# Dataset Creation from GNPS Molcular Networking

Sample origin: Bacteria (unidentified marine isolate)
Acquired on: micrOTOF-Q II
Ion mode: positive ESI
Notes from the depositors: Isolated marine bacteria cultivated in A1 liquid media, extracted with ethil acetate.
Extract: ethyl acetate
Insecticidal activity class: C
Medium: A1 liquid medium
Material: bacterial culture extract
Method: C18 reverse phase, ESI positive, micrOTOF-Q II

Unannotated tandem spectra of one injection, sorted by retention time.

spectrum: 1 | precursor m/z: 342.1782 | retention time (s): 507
# mass/charge|RelativeIntensity
113.054|5.5
130.071|5.2
137.078|5.5
140.062|4.6
276.081|9.3
296.176|9.5
297.126|4.4
322.132|5.5
323.099|6.1
324.124|6.5
325.155|5.6
326.108|4.7
340.123|19.1
342.178|100.0

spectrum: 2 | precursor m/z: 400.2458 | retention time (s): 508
# mass/charge|RelativeIntensity
125.075|30.1
130.061|69.9
279.128|59.7
293.081|29.2
310.103|34.7
321.101|43.6
338.247|29.2
340.206|37.7
352.103|36.4
358.220|39.8
368.165|28.8
380.144|41.5
382.141|30.5
398.171|100.0

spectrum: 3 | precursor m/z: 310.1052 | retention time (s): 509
# mass/charge|RelativeIntensity
103.052|11.4
115.053|15.7
117.062|14.1
121.028|73.7
130.055|14.8
143.074|34.2
144.079|57.3
279.094|10.9
290.112|10.4
291.139|14.3
292.098|72.1
293.091|100.0
294.117|21.6
295.156|11.0

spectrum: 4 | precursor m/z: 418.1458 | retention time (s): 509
# mass/charge|RelativeIntensity
130.063|27.2
159.065|27.4
270.071|36.2
274.089|32.8
284.106|20.4
296.134|15.4
301.093|17.4
302.102|100.0
303.101|20.1
344.135|20.4
345.185|16.1
385.155|17.6
401.147|23.1
416.226|26.0

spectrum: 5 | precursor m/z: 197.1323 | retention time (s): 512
# mass/charge|RelativeIntensity
91.047|22.9
94.064|83.9
95.071|25.2
107.059|95.4
108.055|38.5
109.076|57.8
110.088|100.0
137.067|67.4
138.087|86.7
149.079|23.9
156.097|36.7
168.042|31.6
179.123|41.3
186.081|24.8

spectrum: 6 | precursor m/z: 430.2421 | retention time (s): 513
# mass/charge|RelativeIntensity
95.080|1.7
99.042|29.4
100.045|2.4
102.088|11.5
115.037|21.9
116.042|0.7
123.116|8.5
128.104|0.7
159.063|3.1
216.122|2.5
298.200|2.7
299.204|0.9
430.243|100.0

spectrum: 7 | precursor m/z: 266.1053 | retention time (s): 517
# mass/charge|RelativeIntensity
94.057|5.7
103.052|9.5
107.035|30.3
108.037|6.7
109.053|13.5
115.051|6.0
130.055|8.7
134.044|40.9
135.041|8.6
140.045|12.2
141.051|6.1
147.089|5.1
182.051|11.9
266.104|100.0

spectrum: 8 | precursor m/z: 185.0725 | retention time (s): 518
# mass/charge|RelativeIntensity
95.082|20.5
102.090|29.5
104.045|19.9
105.031|100.0
109.049|29.5
112.070|26.7
113.030|43.2
114.046|42.6
115.051|61.4
118.072|31.8
121.073|22.7
130.071|55.1
134.068|29.5
140.045|75.0

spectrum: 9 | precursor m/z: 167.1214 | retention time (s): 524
# mass/charge|RelativeIntensity
94.052|10.4
95.054|9.9
108.037|19.4
109.076|11.6
114.046|12.4
115.050|100.0
121.069|25.5
122.081|13.1
123.091|10.4
130.060|11.1
131.124|12.6
133.077|18.7
136.094|13.1
138.074|9.3

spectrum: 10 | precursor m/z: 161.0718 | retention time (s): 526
# mass/charge|RelativeIntensity
52.074|28.8
92.024|38.7
94.031|36.0
102.027|45.0
103.046|30.6
104.049|54.9
107.041|40.6
118.051|36.9
119.058|27.0
120.063|33.3
133.073|100.0
134.059|31.5
147.043|32.4
159.058|40.6

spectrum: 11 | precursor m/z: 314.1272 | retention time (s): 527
# mass/charge|RelativeIntensity
103.040|5.8
107.051|7.3
115.059|5.2
117.057|9.7
118.066|6.0
130.069|8.0
158.061|8.3
268.113|12.1
269.096|10.8
295.087|6.4
296.135|6.8
297.130|6.0
312.134|11.7
314.130|100.0

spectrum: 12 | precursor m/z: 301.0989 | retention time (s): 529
# mass/charge|RelativeIntensity
101.057|100.0
102.057|6.1
107.062|1.5
130.060|6.2
131.064|1.8
133.059|2.0
257.109|1.7
264.108|1.6
265.108|1.7
282.126|2.5
283.130|1.7
284.153|1.7
299.137|4.0
301.102|59.8

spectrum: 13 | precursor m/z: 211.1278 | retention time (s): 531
# mass/charge|RelativeIntensity
114.045|4.4
115.053|38.3
116.054|4.8
128.055|11.7
129.056|9.4
130.065|12.7
140.050|10.4
141.057|5.5
142.062|4.2
154.066|100.0
155.070|34.3
181.078|30.6
182.087|38.3
211.127|11.7

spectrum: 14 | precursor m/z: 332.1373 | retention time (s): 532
# mass/charge|RelativeIntensity
103.052|4.3
109.077|3.4
130.065|100.0
131.068|6.7
143.072|3.1
158.062|22.1
159.068|7.0
269.105|3.6
284.131|3.2
300.143|2.7
313.120|2.9
314.116|7.3
315.128|4.4
330.173|7.6

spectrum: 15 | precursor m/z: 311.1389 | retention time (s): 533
# mass/charge|RelativeIntensity
92.049|10.6
103.051|42.6
107.045|100.0
108.054|19.1
120.078|39.5
121.072|28.6
130.063|13.4
134.055|16.1
136.080|21.6
279.114|19.9
283.148|47.9
294.133|20.9
295.097|12.4
309.141|14.8

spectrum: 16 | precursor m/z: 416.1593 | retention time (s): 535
# mass/charge|RelativeIntensity
130.064|62.4
158.060|36.5
159.068|8.0
266.095|6.0
269.092|5.2
270.075|8.1
274.082|8.0
297.135|7.3
302.095|11.9
314.103|5.6
372.150|6.8
398.164|8.6
414.196|6.8
416.163|100.0

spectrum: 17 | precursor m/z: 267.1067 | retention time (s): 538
# mass/charge|RelativeIntensity
101.056|35.1
104.049|57.3
115.071|44.3
121.064|51.1
130.060|53.4
139.063|50.4
154.061|65.7
155.076|37.4
163.010|38.2
173.158|35.1
248.097|100.0
249.084|42.7
252.120|52.7
265.103|74.1

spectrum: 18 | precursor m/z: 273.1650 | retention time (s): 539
# mass/charge|RelativeIntensity
98.002|39.4
104.061|27.9
106.024|27.3
107.049|60.0
109.088|32.1
121.059|41.8
123.113|100.0
128.051|37.6
130.056|44.9
148.072|33.3
254.118|38.8
255.088|47.9
256.102|71.0
271.121|63.6

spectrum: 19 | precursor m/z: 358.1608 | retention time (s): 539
# mass/charge|RelativeIntensity
130.064|100.0
133.072|31.6
158.058|32.5
160.110|24.7
261.062|31.2
268.139|24.7
275.150|26.4
296.085|36.8
297.098|30.3
303.108|53.3
311.130|28.1
314.118|26.4
340.137|25.1
356.138|85.7

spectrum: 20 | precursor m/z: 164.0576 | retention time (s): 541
# mass/charge|RelativeIntensity
105.066|100.0
106.082|21.2
107.040|24.8
116.043|5.1
121.055|25.5
132.064|27.0
135.022|16.8
137.067|27.0

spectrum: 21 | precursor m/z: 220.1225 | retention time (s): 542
# mass/charge|RelativeIntensity
94.033|7.6
97.050|7.6
98.029|11.0
107.040|6.0
108.020|42.1
109.044|4.3
110.036|9.5
119.036|6.5
124.057|10.1
125.047|10.1
136.060|4.1
152.057|100.0
153.057|13.2
164.057|26.7

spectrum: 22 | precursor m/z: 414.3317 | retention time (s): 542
# mass/charge|RelativeIntensity
98.094|10.4
110.067|3.7
130.061|3.9
265.088|5.7
266.111|4.2
274.081|3.8
284.106|6.7
285.139|12.2
298.187|3.7
372.130|3.5
395.122|3.5
396.159|3.2
397.151|4.1
414.335|100.0

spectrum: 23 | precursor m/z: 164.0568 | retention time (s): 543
# mass/charge|RelativeIntensity
95.038|14.9
103.048|26.8
104.036|15.6
105.067|100.0
106.079|16.7
108.056|17.4
110.050|27.2
122.092|4.3
135.046|13.4
138.045|12.3

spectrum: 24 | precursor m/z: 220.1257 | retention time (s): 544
# mass/charge|RelativeIntensity
94.041|5.0
97.045|6.0
98.031|8.8
108.017|38.4
110.033|5.3
119.043|4.4
124.062|4.9
125.044|19.2
135.032|4.7
136.061|12.4
152.058|100.0
153.058|6.3
164.058|37.8
165.063|6.4

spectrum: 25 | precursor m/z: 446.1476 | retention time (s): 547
# mass/charge|RelativeIntensity
130.061|5.7
146.059|9.1
246.090|4.2
266.102|3.7
270.108|3.6
273.099|6.5
274.089|15.7
275.081|5.4
287.116|4.7
428.133|7.1
429.149|6.9
430.143|3.7
444.301|18.4
446.149|100.0

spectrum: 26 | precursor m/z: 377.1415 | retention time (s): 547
# mass/charge|RelativeIntensity
103.050|10.6
130.065|11.3
256.091|8.8
257.113|11.1
274.093|7.6
282.090|22.2
300.101|12.6
313.128|8.1
317.113|7.3
331.128|7.9
358.148|7.2
360.118|100.0
361.111|26.9
375.149|29.2

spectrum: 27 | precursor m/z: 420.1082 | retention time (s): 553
# mass/charge|RelativeIntensity
130.060|3.9
257.090|5.2
266.120|16.7
269.095|3.7
273.109|3.4
284.122|3.4
302.104|5.3
303.093|3.3
312.093|3.3
313.105|2.6
314.093|2.5
374.105|7.3
418.174|8.3
420.110|100.0

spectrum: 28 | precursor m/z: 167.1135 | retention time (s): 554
# mass/charge|RelativeIntensity
89.040|24.5
94.061|36.4
97.070|21.9
102.041|30.5
105.029|25.2
115.053|100.0
121.070|17.9
125.059|11.9
130.064|29.8
140.040|19.9
141.060|24.5
143.113|17.9
149.070|22.5

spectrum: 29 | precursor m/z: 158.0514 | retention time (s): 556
# mass/charge|RelativeIntensity
100.112|27.9
102.045|39.0
103.053|71.3
130.067|100.0
132.068|37.5

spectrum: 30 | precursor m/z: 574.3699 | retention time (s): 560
# mass/charge|RelativeIntensity
98.092|6.9
284.135|3.6
289.119|2.7
290.142|1.5
291.144|2.7
292.145|1.7
293.119|2.7
307.116|1.9
380.293|3.6
394.298|1.6
412.322|7.5
413.314|2.1
571.322|2.0
574.372|100.0

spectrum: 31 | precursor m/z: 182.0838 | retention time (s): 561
# mass/charge|RelativeIntensity
91.052|32.8
99.091|37.4
105.042|37.4
106.068|63.4
108.062|38.2
114.046|34.4
115.057|100.0
116.061|30.5
119.064|40.5
121.074|55.0
124.041|32.1
133.081|42.0
140.053|30.5
163.127|43.5

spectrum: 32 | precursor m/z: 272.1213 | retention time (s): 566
# mass/charge|RelativeIntensity
102.048|2.1
103.052|2.3
107.058|4.1
108.062|3.0
129.055|2.9
130.060|4.6
132.066|2.1
133.086|1.9
156.070|5.2
254.069|4.2
258.137|1.9
269.092|2.1
270.098|7.3
272.121|100.0

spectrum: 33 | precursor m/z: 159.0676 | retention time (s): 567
# mass/charge|RelativeIntensity
47.985|41.2
102.038|31.4
105.596|17.7
130.064|100.0

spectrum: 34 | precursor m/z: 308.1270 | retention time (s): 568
# mass/charge|RelativeIntensity
91.047|21.0
96.040|19.5
104.047|23.8
108.080|28.7
115.052|95.1
130.061|46.6
143.071|70.4
144.075|28.0
146.045|21.6
147.031|19.2
249.103|21.6
289.095|100.0
290.106|25.0
306.154|44.5

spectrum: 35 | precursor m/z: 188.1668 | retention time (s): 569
# mass/charge|RelativeIntensity
86.089|38.0
90.030|44.6
91.045|22.8
104.050|80.4
105.065|38.0
115.048|100.0
115.860|8.7
116.047|47.8
117.059|60.9
128.059|43.5
129.053|43.5
149.970|22.8
154.068|40.2

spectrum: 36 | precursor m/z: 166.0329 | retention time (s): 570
# mass/charge|RelativeIntensity
94.058|12.1
95.058|79.0
96.000|22.6
96.063|15.3
97.005|69.7
97.075|59.6
103.058|13.4
105.068|43.3
109.105|9.9
122.055|13.7
124.053|14.0
125.006|100.0
125.072|64.4
166.034|24.5

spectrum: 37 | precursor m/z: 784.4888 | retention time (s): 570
# mass/charge|RelativeIntensity
158.056|3.2
308.129|12.4
309.133|7.2
390.119|3.1
431.155|4.0
447.170|4.3
465.179|20.6
486.299|5.7
503.204|3.4
512.287|3.7
767.474|40.5
768.469|11.2
769.476|3.3
784.488|100.0

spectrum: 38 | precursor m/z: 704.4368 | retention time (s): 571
# mass/charge|RelativeIntensity
130.076|3.9
269.105|5.0
282.119|3.7
308.116|10.2
309.119|7.3
310.116|4.1
328.074|3.7
364.137|3.9
382.128|4.8
396.330|4.3
465.176|23.9
686.236|4.2
702.222|4.1
704.437|100.0

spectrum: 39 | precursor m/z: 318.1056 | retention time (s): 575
# mass/charge|RelativeIntensity
106.070|1.2
130.070|1.2
132.041|1.3
256.093|1.5
272.090|1.5
273.105|2.8
274.100|1.9
284.183|3.3
288.107|2.6
301.091|4.4
302.098|1.8
302.201|5.1
316.115|3.1
318.109|100.0

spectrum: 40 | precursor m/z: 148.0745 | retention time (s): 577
# mass/charge|RelativeIntensity
102.039|45.8
103.051|100.0
104.060|34.6
131.062|48.6

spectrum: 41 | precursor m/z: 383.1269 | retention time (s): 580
# mass/charge|RelativeIntensity
104.046|34.5
118.059|34.9
128.052|49.1
130.070|80.1
132.047|44.7
146.059|74.3
296.107|42.5
307.094|33.6
311.083|31.9
320.109|48.7
337.110|36.3
363.153|39.4
365.108|69.0
381.147|100.0

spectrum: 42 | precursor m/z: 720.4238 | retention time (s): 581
# mass/charge|RelativeIntensity
282.078|4.3
308.126|3.4
357.147|4.0
401.154|3.7
413.155|4.6
417.168|3.5
423.182|4.6
465.173|4.3
546.164|3.6
574.397|3.8
704.184|3.8
717.400|16.3
718.415|32.8
720.430|100.0

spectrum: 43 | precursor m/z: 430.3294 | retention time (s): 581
# mass/charge|RelativeIntensity
91.050|5.9
96.047|6.1
98.093|9.7
265.106|5.3
267.075|4.7
275.120|5.4
282.133|5.8
299.174|14.5
300.151|4.9
412.151|5.3
412.317|9.7
428.199|12.6
428.308|39.5
430.326|100.0

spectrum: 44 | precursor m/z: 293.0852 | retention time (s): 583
# mass/charge|RelativeIntensity
89.038|3.5
102.035|3.8
116.048|11.3
128.045|4.5
143.069|5.1
256.096|6.3
257.099|4.0
271.081|5.3
273.100|100.0
274.104|45.6
275.086|24.7
276.090|5.8
284.108|4.3
285.123|5.0

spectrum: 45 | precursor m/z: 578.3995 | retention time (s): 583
# mass/charge|RelativeIntensity
98.089|2.6
273.102|3.2
274.089|2.2
281.138|1.2
284.111|2.1
292.105|1.4
293.092|1.3
298.132|11.0
299.130|1.6
379.165|1.2
414.329|1.4
417.338|1.6
576.386|47.6
578.402|100.0

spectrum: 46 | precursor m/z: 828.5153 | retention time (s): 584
# mass/charge|RelativeIntensity
302.133|28.1
318.105|28.8
350.123|29.5
372.681|32.9
425.183|26.7
439.233|31.5
450.202|27.4
481.140|27.4
559.152|36.3
618.372|27.4
672.215|28.1
811.460|61.0
811.695|40.4
812.480|100.0

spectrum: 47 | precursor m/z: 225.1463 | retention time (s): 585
# mass/charge|RelativeIntensity
115.054|39.8
116.059|6.1
128.056|11.0
129.054|11.6
130.064|10.6
140.049|6.4
141.055|7.6
142.064|4.9
154.066|100.0
155.071|42.1
156.076|5.3
181.077|43.0
182.087|54.2
183.088|8.0

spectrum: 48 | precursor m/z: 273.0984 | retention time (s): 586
# mass/charge|RelativeIntensity
105.043|26.9
107.055|32.4
111.054|30.2
115.052|59.4
120.039|42.9
121.074|46.7
130.058|35.7
146.062|29.1
151.054|28.0
153.068|28.0
193.060|27.5
253.097|42.3
255.098|85.2
271.097|100.0

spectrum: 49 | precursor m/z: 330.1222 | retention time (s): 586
# mass/charge|RelativeIntensity
115.054|7.8
130.069|2.1
257.111|2.0
281.098|2.2
282.106|7.0
283.101|3.0
284.118|44.0
285.120|8.0
286.127|3.5
310.105|7.8
311.104|4.7
313.116|1.6
328.144|3.9
330.122|100.0

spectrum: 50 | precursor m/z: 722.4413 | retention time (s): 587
# mass/charge|RelativeIntensity
286.136|3.3
294.133|2.1
302.120|3.9
414.315|2.5
425.190|2.3
433.121|2.3
479.119|2.4
483.180|3.2
485.144|2.4
560.399|3.1
576.366|2.4
719.387|2.5
720.413|11.2
722.447|100.0

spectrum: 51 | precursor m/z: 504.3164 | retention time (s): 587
# mass/charge|RelativeIntensity
172.092|34.8
173.089|20.4
200.080|21.9
243.090|24.4
255.072|18.3
261.075|23.2
265.070|100.0
271.081|19.8
306.102|18.3
307.100|23.8
327.179|21.0
431.249|20.4
445.181|19.2
502.200|39.9

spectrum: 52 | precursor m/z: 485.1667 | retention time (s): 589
# mass/charge|RelativeIntensity
103.049|46.9
118.060|17.4
130.053|15.0
131.067|16.7
143.066|16.1
145.072|47.4
172.090|87.5
243.090|100.0
275.091|21.8
311.112|16.1
337.114|23.8
341.141|14.5
366.164|15.9
483.175|24.7

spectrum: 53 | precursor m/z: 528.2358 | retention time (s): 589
# mass/charge|RelativeIntensity
103.052|2.6
118.068|2.9
130.064|56.0
131.068|5.0
133.927|2.6
243.086|21.8
244.085|3.1
285.142|3.1
286.153|100.0
287.163|13.7
291.126|2.7
352.147|3.0
398.065|2.7
526.247|7.1

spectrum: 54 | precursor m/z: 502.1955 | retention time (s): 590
# mass/charge|RelativeIntensity
118.067|35.2
130.062|37.8
145.076|66.3
216.089|49.2
243.090|100.0
244.092|45.1
274.094|39.9
284.112|39.9
294.108|40.9
299.040|29.5
315.050|33.7
412.121|35.7
499.237|33.2
500.213|42.5

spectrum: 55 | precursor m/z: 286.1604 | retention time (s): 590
# mass/charge|RelativeIntensity
95.068|20.4
103.052|57.7
105.062|26.1
117.052|28.9
119.056|23.8
128.043|21.9
130.066|100.0
143.066|25.0
146.063|30.0
267.149|21.5
268.157|20.8
269.123|25.8
271.110|20.8
284.125|60.4

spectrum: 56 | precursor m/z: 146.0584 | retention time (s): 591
# mass/charge|RelativeIntensity
89.035|18.6
91.051|60.0
92.047|11.5
93.052|7.5
94.032|1.6
104.049|5.3
113.021|5.4
116.054|5.4
117.052|31.4
118.065|100.0
119.031|1.9
119.939|4.7
127.039|5.3
140.846|1.0

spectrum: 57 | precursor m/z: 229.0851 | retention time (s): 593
# mass/charge|RelativeIntensity
102.040|65.1
103.053|31.8
115.051|47.5
117.059|42.7
126.034|22.4
127.050|41.2
128.051|58.4
129.056|100.0
130.059|48.2
131.047|33.3
142.063|29.4
154.067|43.9
181.076|36.5
186.037|33.3

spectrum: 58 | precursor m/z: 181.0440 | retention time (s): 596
# mass/charge|RelativeIntensity
93.059|67.3
94.053|31.4
95.031|26.8
95.995|100.0
109.074|47.7
110.010|61.4
111.013|48.4
113.034|29.4
114.038|27.4
115.052|95.4
122.085|34.6
124.999|32.7
138.002|96.7
140.044|30.1

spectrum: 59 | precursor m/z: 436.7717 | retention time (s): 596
# mass/charge|RelativeIntensity
130.056|48.9
157.076|33.7
269.099|45.7
279.087|82.6
283.130|35.3
286.135|57.1
294.092|38.0
304.138|42.9
312.146|34.2
418.150|42.9
421.140|39.1
434.233|65.2
434.333|100.0
435.184|70.7

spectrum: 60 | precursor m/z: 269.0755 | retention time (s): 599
# mass/charge|RelativeIntensity
81.045|2.6
96.073|2.7
113.031|2.9
115.058|9.7
117.059|3.5
118.077|2.6
129.046|3.1
130.072|3.1
143.072|3.1
146.080|2.9
167.074|3.3
168.075|3.5
253.097|5.7
269.077|100.0

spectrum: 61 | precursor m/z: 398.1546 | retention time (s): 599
# mass/charge|RelativeIntensity
121.050|43.6
130.081|23.9
146.060|22.2
253.086|19.4
255.093|20.3
266.101|68.1
274.087|28.6
308.144|20.6
333.121|21.4
340.127|19.4
361.109|19.4
381.082|23.3
396.172|100.0
398.158|98.0

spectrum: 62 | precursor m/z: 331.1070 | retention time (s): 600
# mass/charge|RelativeIntensity
103.050|2.1
115.052|1.6
116.051|1.7
117.056|2.5
128.047|1.8
130.065|34.2
131.065|4.3
158.060|11.2
159.066|1.3
245.106|1.1
273.104|16.9
287.117|2.1
315.112|13.8
331.108|100.0

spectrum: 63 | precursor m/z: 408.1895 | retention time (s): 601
# mass/charge|RelativeIntensity
103.051|2.6
120.081|1.2
130.064|43.7
131.068|3.4
147.092|82.1
148.096|7.6
276.141|1.0
279.133|100.0
280.137|11.1
281.139|1.3
333.039|2.3
406.252|1.5
408.188|5.9

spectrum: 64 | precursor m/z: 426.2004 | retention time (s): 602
# mass/charge|RelativeIntensity
96.046|2.2
106.064|5.4
120.043|10.6
130.067|6.4
147.087|3.3
263.078|8.3
276.139|2.7
294.157|100.0
295.160|23.9
296.153|2.7
299.096|2.2
381.126|2.7
424.282|12.5
426.202|28.3

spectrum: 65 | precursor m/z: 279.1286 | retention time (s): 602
# mass/charge|RelativeIntensity
103.051|9.0
106.057|13.1
110.082|14.0
116.060|23.0
120.046|19.0
129.060|10.3
130.096|12.0
142.051|11.1
143.071|42.4
145.040|8.4
262.080|21.3
263.073|13.7
263.173|10.3
277.127|100.0

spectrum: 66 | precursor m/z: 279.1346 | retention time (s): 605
# mass/charge|RelativeIntensity
103.048|11.1
106.057|11.4
107.047|9.1
108.075|10.0
117.052|9.5
120.039|12.1
130.072|17.0
143.068|17.9
147.084|19.1
262.069|100.0
263.074|14.2
264.081|9.3
277.132|62.3
277.234|11.2

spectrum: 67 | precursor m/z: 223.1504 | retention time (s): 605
# mass/charge|RelativeIntensity
94.063|16.6
95.057|15.6
96.069|15.4
106.062|14.8
107.062|30.7
108.067|22.3
115.053|14.4
121.076|100.0
122.082|97.8
123.092|33.5
135.095|18.6
154.071|16.5
177.135|13.5
205.134|13.4

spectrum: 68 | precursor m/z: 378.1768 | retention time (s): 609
# mass/charge|RelativeIntensity
136.062|37.1
148.060|9.5
287.166|6.2
289.091|5.4
310.122|5.2
314.116|6.5
315.091|24.6
316.102|7.7
319.117|5.2
322.115|5.0
344.105|5.0
360.192|7.6
376.134|16.9
378.179|100.0

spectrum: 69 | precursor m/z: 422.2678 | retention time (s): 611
# mass/charge|RelativeIntensity
130.062|5.8
136.073|4.0
287.086|3.4
302.090|4.1
304.105|4.1
312.148|3.8
346.159|3.5
347.124|3.7
363.213|3.4
388.136|3.5
404.239|5.7
406.239|3.9
420.174|3.9
422.269|100.0

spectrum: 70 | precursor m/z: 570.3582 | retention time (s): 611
# mass/charge|RelativeIntensity
130.060|49.2
133.087|100.0
265.162|30.3
275.126|64.7
288.115|34.0
291.115|49.2
310.187|34.0
371.226|41.4
383.221|30.3
459.273|50.4
471.256|37.3
477.324|35.3
503.288|43.4
568.280|54.9

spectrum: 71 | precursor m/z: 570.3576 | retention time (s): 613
# mass/charge|RelativeIntensity
130.072|61.4
133.093|62.9
259.132|56.8
273.123|91.7
283.174|100.0
285.099|53.0
299.124|56.1
316.111|46.2
356.084|51.5
412.326|76.5
426.199|56.8
476.277|50.0
553.261|58.3
568.264|58.3

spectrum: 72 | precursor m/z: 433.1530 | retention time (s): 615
# mass/charge|RelativeIntensity
98.094|8.0
130.064|12.6
143.069|1.5
154.065|3.0
248.103|7.0
249.114|1.2
274.098|1.1
276.099|2.8
283.119|1.6
415.133|1.5
430.329|3.5
431.191|1.4
431.336|16.8
433.153|100.0

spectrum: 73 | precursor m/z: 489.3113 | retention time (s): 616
# mass/charge|RelativeIntensity
130.074|46.3
133.087|100.0
261.094|31.0
271.104|31.4
274.082|79.9
279.109|45.8
285.118|48.5
288.104|35.4
305.138|32.7
314.152|49.3
331.091|29.2
342.086|36.7
471.174|40.6
487.184|76.9

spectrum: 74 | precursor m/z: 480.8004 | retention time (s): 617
# mass/charge|RelativeIntensity
130.069|72.9
270.107|45.3
276.120|48.8
282.096|51.8
289.104|60.6
320.133|44.1
321.079|62.3
337.105|54.7
350.123|41.8
351.114|46.5
360.105|58.2
377.143|46.5
478.176|81.2
479.205|100.0

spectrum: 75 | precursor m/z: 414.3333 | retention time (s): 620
# mass/charge|RelativeIntensity
91.050|0.9
98.095|10.2
105.068|1.1
121.098|1.0
126.123|1.4
130.067|2.3
302.119|1.5
337.088|1.1
370.116|1.4
395.298|1.0
397.132|1.0
398.154|1.0
412.320|21.2
414.335|100.0

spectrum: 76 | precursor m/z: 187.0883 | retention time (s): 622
# mass/charge|RelativeIntensity
91.050|53.4
93.042|11.8
103.046|19.9
104.050|43.7
105.068|20.4
107.051|16.5
115.052|47.2
117.058|37.5
118.048|36.3
119.046|82.9
120.045|72.6
132.051|13.5
159.090|14.6
187.088|100.0

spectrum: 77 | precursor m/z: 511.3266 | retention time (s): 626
# mass/charge|RelativeIntensity
117.086|8.1
133.085|18.5
273.095|7.3
284.092|8.2
294.121|7.4
303.086|15.0
319.116|9.5
363.153|9.9
400.224|9.4
413.147|23.2
415.145|7.3
494.200|7.7
508.176|10.0
509.169|100.0

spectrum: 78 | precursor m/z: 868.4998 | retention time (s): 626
# mass/charge|RelativeIntensity
293.081|92.7
310.156|67.3
331.102|85.4
340.101|76.4
364.165|69.1
417.695|67.3
432.342|100.0
527.174|67.3
540.166|70.9
541.980|81.8
546.061|72.7
589.312|87.3
593.206|80.0
851.467|74.5

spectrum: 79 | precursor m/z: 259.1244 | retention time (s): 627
# mass/charge|RelativeIntensity
91.050|7.4
103.052|1.2
115.053|2.7
127.053|2.5
128.050|2.9
145.063|1.4
146.061|1.7
153.064|1.3
154.067|16.7
155.063|7.5
181.079|2.6
256.102|1.3
257.109|2.0
259.123|100.0

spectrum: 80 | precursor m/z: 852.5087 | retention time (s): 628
# mass/charge|RelativeIntensity
263.107|2.7
354.100|3.0
398.330|2.8
444.228|2.7
482.738|2.6
560.187|3.7
575.137|2.7
654.174|2.7
707.456|5.0
746.392|2.7
839.318|2.7
848.859|2.8
849.828|2.7
852.509|100.0

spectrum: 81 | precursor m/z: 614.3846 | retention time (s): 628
# mass/charge|RelativeIntensity
101.056|40.7
133.079|43.1
259.119|48.5
263.093|43.1
280.180|32.0
283.178|31.0
285.127|30.6
321.092|28.0
333.120|100.0
336.136|33.3
415.252|30.0
459.273|30.0
485.059|26.9
503.296|34.4

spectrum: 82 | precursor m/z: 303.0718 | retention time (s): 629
# mass/charge|RelativeIntensity
130.064|92.3
255.081|56.0
257.110|53.5
258.102|47.4
259.078|51.7
266.127|68.1
267.142|100.0
271.094|57.7
275.111|47.4
284.118|75.9
285.144|73.3
286.046|68.1
286.164|81.0
301.149|54.3

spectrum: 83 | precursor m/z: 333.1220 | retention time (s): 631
# mass/charge|RelativeIntensity
103.052|4.2
120.040|3.2
130.064|100.0
131.070|7.6
133.045|2.0
158.061|27.7
159.065|14.3
271.104|1.9
274.116|1.8
287.102|1.7
289.100|14.2
290.099|2.3
331.126|5.2
333.125|46.3

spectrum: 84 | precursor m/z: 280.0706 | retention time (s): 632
# mass/charge|RelativeIntensity
97.080|2.1
99.021|2.4
106.063|3.6
108.046|3.0
115.051|3.6
120.049|2.2
127.048|2.2
146.083|2.1
179.063|3.3
234.115|2.2
262.062|100.0
263.075|32.8
264.087|8.8
278.116|2.6

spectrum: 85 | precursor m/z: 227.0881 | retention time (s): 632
# mass/charge|RelativeIntensity
89.045|2.8
113.036|22.9
114.032|9.9
115.051|19.2
116.049|2.8
130.058|3.8
140.050|100.0
141.054|12.9
152.068|9.5
153.073|7.9
167.059|5.0
185.077|4.5
196.060|3.1
225.102|2.8

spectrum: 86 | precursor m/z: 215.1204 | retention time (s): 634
# mass/charge|RelativeIntensity
91.049|12.2
95.057|21.9
99.005|9.2
105.032|14.2
107.046|46.9
115.054|100.0
116.049|17.7
119.042|9.4
121.076|62.5
133.074|12.7
139.080|13.2
145.061|9.2
154.063|14.2
215.121|18.5

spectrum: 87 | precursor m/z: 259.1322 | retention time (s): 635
# mass/charge|RelativeIntensity
89.032|35.1
91.051|42.6
103.055|17.0
115.054|85.6
116.045|100.0
117.061|17.0
127.050|31.6
129.048|15.4
145.057|18.1
154.064|88.3
155.059|65.4
168.069|23.7
256.090|18.4
257.110|38.6

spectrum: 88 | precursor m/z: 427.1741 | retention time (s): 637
# mass/charge|RelativeIntensity
257.115|1.4
273.101|9.3
274.111|11.3
275.117|12.5
276.120|2.5
285.102|7.2
287.117|1.6
313.097|32.8
314.101|6.9
315.114|1.3
410.303|13.0
411.304|4.4
425.164|2.1
427.176|100.0

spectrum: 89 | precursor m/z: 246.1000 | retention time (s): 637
# mass/charge|RelativeIntensity
96.061|32.8
97.998|26.7
103.046|93.3
109.060|32.2
110.066|100.0
112.033|36.1
115.053|39.5
116.049|26.7
128.049|45.6
129.046|26.7
135.052|27.2
137.077|40.6
141.060|29.4
196.995|55.0

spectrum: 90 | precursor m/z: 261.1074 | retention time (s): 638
# mass/charge|RelativeIntensity
89.032|6.5
91.048|10.4
96.064|3.6
103.047|6.3
106.068|4.5
115.054|8.6
116.048|17.1
117.055|11.0
126.054|3.7
128.054|4.6
134.100|3.2
144.056|4.3
259.123|84.5
261.106|100.0

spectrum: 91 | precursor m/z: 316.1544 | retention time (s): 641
# mass/charge|RelativeIntensity
103.053|6.0
106.067|9.2
107.046|5.3
120.043|15.9
130.064|40.0
132.043|8.4
146.056|8.0
270.117|16.9
271.139|5.9
288.153|15.0
298.152|100.0
299.138|18.2
300.139|7.1
314.118|5.4
